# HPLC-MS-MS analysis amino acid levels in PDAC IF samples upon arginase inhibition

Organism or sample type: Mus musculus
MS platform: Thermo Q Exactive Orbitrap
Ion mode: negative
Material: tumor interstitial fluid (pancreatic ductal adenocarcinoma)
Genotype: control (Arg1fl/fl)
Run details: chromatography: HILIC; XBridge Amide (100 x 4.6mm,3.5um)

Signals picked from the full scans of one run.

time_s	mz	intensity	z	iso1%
433	140.010	1.3e5	-	-
433	118.054	1.2e5	-	-
433	118.051	1.1e5	-	-
433	166.835	1.1e5	-	-
433	393.278	1.1e5	-	-
433	148.065	1.0e5	-	-
433	286.912	1.0e5	-	-
433	227.008	1.0e5	-	-
433	174.964	7.6e4	-	-
433	166.984	7.1e4	-	-
433	170.911	6.3e4	-	-
433	191.029	5.8e4	-	-
433	154.947	4.9e4	-	-
433	84.951	4.8e4	-	-
434	173.004	6.7e5	-	-
434	145.014	5.4e5	-	-
434	222.012	5.2e5	-	-
434	148.991	4.2e5	-	-
434	132.946	4.2e5	-	-
434	250.982	3.8e5	-	-
434	190.036	3.7e5	-	-
434	85.030	3.5e5	-	-
434	135.895	3.5e5	-	-
434	96.970	3.3e5	-	-
434	239.059	3.0e5	-	-
434	112.896	2.8e5	-	-
434	118.970	2.8e5	-	-
434	244.023	2.5e5	-	-
434	165.837	2.4e5	-	-
434	315.042	2.4e5	-	-
434	289.037	2.2e5	-	-
434	163.840	2.1e5	-	-
434	156.067	2.0e5	-	-
434	165.041	1.8e5	-	-
434	160.842	1.7e5	-	-
434	222.968	1.7e5	-	-
434	188.093	1.6e5	-	-
434	247.039	1.3e5	-	-
434	252.979	1.3e5	-	-
434	120.038	1.1e5	-	-
434	246.992	1.1e5	-	-
434	83.014	9.7e4	-	-
434	126.031	9.0e4	-	-
434	246.020	8.5e4	-	-
434	144.030	7.9e4	-	-
434	185.004	7.0e4	-	-
434	245.007	6.9e4	-	-
434	175.025	6.6e4	-	-
434	186.077	6.0e4	-	-
434	188.056	5.6e4	-	-
435	190.072	7.0e5	-	-
435	155.002	5.3e5	-	-
435	189.000	4.8e5	-	-
435	200.061	2.1e5	-	-
435	139.017	2.0e5	-	-
435	242.022	1.8e5	-	-
435	162.839	1.6e5	-	-
435	417.323	1.5e5	-	-
435	123.902	1.4e5	-	-
437	173.096	6.7e5	-	-
437	217.003	1.4e5	-	-
438	89.416	3.1e5	-	-
438	202.042	2.2e5	-	-
438	131.045	1.4e5	-	-
438	156.075	1.2e5	-	-
440	164.954	6.6e5	-	-
440	269.055	4.2e5	-	-
440	263.059	2.5e5	-	-
440	185.012	2.1e5	-	-
440	271.052	1.6e5	-	-
440	307.035	1.3e5	-	-
440	277.024	1.2e5	-	-
441	223.016	2.6e5	-	-
441	98.025	2.5e5	-	-
441	193.072	1.9e5	-	-
441	149.994	1.1e5	-	-
442	88.633	4.2e5	-	-
442	214.022	1.7e5	-	-
444	155.010	3.4e5	-	-
444	135.031	1.9e5	-	-
444	159.066	1.2e5	-	-
444	127.015	1.1e5	-	-
444	191.038	9.8e4	-	-
445	135.027	3.2e5	-	-
447	172.986	7.0e5	-	-
447	146.046	3.1e5	-	-
447	114.024	2.4e5	-	-
447	140.986	2.2e5	-	-
448	80.975	6.9e5	-	-
448	229.048	4.8e5	-	-
448	89.009	3.6e5	-	-
448	163.061	3.1e5	-	-
448	132.013	1.3e5	-	-
448	188.972	6.3e4	-	-
449	82.972	2.4e5	-	-
449	172.098	1.2e5	-	-
449	233.078	5.7e4	-	-
451	128.960	5.9e5	-	-
451	242.078	1.8e5	-	-
451	231.045	1.4e5	-	-
451	214.996	9.3e4	-	-
451	131.054	8.1e4	-	-
452	118.931	1.5e5	-	-
452	99.045	1.3e5	-	-
452	221.066	1.3e5	-	-
452	125.900	9.1e4	-	-
452	165.023	9.0e4	-	-
454	92.034	2.5e5	-	-
454	102.957	2.3e5	-	-
454	202.988	1.6e5	-	-
454	228.064	1.2e5	-	-
454	136.107	1.2e5	-	-
454	144.973	1.1e5	-	-
454	201.113	1.1e5	-	-
454	205.092	1.1e5	-	-
454	198.075	1.0e5	-	-
454	91.031	9.6e4	-	-
454	214.049	8.8e4	-	-
454	212.023	8.1e4	-	-
454	146.966	7.0e4	-	-
454	199.098	6.5e4	-	-
454	247.014	5.0e4	-	-
454	244.023	4.2e4	-	-
454	286.912	3.5e4	-	-
455	219.108	2.0e5	-	-
455	235.082	1.8e5	-	-
455	212.090	1.4e5	-	-
455	126.905	1.2e5	-	-
455	223.997	4.2e4	-	-
455	233.092	3.7e4	-	-
457	88.996	1.5e5	-	-
457	130.083	1.4e5	-	-
457	135.031	1.1e5	-	-
458	89.033	2.7e5	-	-
458	281.051	2.0e5	-	-
458	227.059	1.6e5	-	-
458	100.004	6.6e4	-	-
458	209.004	6.0e4	-	-
458	200.020	5.2e4	-	-
458	216.031	4.0e4	-	-
458	210.989	3.4e4	-	-
458	241.030	2.7e4	-	-
459	283.078	3.4e5	-	-
459	132.946	2.5e5	-	-
459	310.114	2.1e5	-	-
459	263.041	1.9e5	-	-
459	220.083	1.5e5	-	-
459	185.022	1.4e5	-	-
459	212.016	1.3e5	-	-
459	177.034	1.1e5	-	-
459	285.094	1.1e5	-	-
459	282.084	8.7e4	-	-
459	250.982	7.7e4	-	-
459	312.130	7.6e4	-	-
459	117.039	6.9e4	-	-
459	282.045	5.7e4	-	-
459	280.067	5.2e4	-	-
459	124.988	5.1e4	-	-
459	214.013	5.0e4	-	-
459	159.103	4.6e4	-	-
459	232.005	4.5e4	-	-
459	342.141	4.3e4	-	-
459	253.031	4.2e4	-	-
461	243.062	6.8e5	1	10
461	236.061	3.7e5	-	-
461	201.054	2.9e5	-	-
461	222.098	1.8e5	-	-
461	328.074	1.6e5	-	-
461	230.047	1.6e5	-	-
461	241.092	1.5e5	-	-
461	369.134	1.4e5	-	-
461	222.045	1.2e5	-	-
461	311.062	1.2e5	-	-
461	134.865	1.0e5	-	-
461	227.990	1.0e5	-	-
461	238.019	9.8e4	-	-
461	217.083	8.1e4	-	-
461	206.002	7.6e4	-	-
461	156.998	6.9e4	-	-
461	126.031	6.2e4	-	-
461	138.111	4.5e4	-	-
461	221.976	4.2e4	-	-
462	375.148	3.1e5	-	-
462	296.099	2.7e5	-	-
462	252.034	2.5e5	-	-
462	190.036	2.3e5	-	-
462	306.126	2.2e5	-	-
462	165.077	1.8e5	-	-
462	346.085	1.6e5	-	-
462	340.125	1.5e5	-	-
462	155.057	1.4e5	-	-
462	322.060	1.2e5	-	-
462	298.114	1.1e5	-	-
462	100.040	9.8e4	-	-
462	250.045	9.1e4	-	-
462	203.051	8.5e4	-	-
462	292.093	7.5e4	-	-
462	352.125	6.9e4	-	-
462	328.023	6.4e4	-	-
462	340.071	5.5e4	-	-
